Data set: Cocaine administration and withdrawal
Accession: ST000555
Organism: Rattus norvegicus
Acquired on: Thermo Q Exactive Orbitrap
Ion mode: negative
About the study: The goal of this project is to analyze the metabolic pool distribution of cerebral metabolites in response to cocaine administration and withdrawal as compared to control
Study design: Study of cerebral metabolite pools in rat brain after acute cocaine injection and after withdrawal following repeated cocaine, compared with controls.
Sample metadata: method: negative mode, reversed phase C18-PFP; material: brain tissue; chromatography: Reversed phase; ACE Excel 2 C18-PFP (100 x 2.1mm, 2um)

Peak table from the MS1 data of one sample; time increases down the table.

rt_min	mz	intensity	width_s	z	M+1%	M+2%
6.25	792.7	7.2e3	4	-	-	-
6.25	962.8	6.5e3	3	-	-	-
6.25	372.0	6.2e3	2	-	-	-
6.25	788.6	5.7e3	4	-	-	-
6.25	348.4	5.6e3	2	-	-	-
6.25	264.6	5.4e3	2	-	-	-
6.25	951.7	1.4e4	3	1	48	-
6.25	950.5	1.2e4	3	-	-	-
6.25	988.2	1.1e4	2	1	68	-
6.25	992.1	1.0e4	6	-	-	-
6.25	970.9	1.0e4	2	-	-	-
6.25	943.2	1.0e4	6	-	-	-
6.25	908.8	9.0e3	3	-	-	-
6.25	999.7	8.4e3	3	-	-	-
6.25	806.3	8.1e3	3	-	-	-
6.25	918.1	7.6e3	11	-	-	-
6.25	839.3	7.2e3	3	-	-	-
6.25	997.8	7.1e3	5	-	-	-
6.25	782.9	7.0e3	3	-	-	-
6.25	935.4	6.6e3	3	-	-	-
6.25	965.3	6.4e3	7	-	-	-
6.25	754.0	6.3e3	3	-	-	-
6.25	668.0	5.9e3	2	-	-	-
6.25	694.5	5.6e3	4	-	-	-
6.25	708.6	5.5e3	3	-	-	-
6.25	794.5	5.5e3	3	-	-	-
6.26	189.0	1.2e4	5	-	-	-
6.26	795.9	1.1e4	7	-	-	-
6.26	932.6	1.1e4	5	-	-	-
6.26	967.8	8.9e3	4	1	87	-
6.26	966.2	8.8e3	6	-	-	-
6.26	947.0	7.6e3	2	-	-	-
6.26	740.7	7.6e3	2	-	-	-
6.26	392.7	7.6e3	8	-	-	-
6.26	984.2	7.3e3	3	-	-	-
6.26	802.6	6.7e3	3	-	-	-
6.26	848.7	6.3e3	1	-	-	-
6.26	700.8	6.0e3	3	-	-	-
6.27	250.8	2.8e4	6	-	-	-
6.27	167.0	1.4e4	7	-	-	-
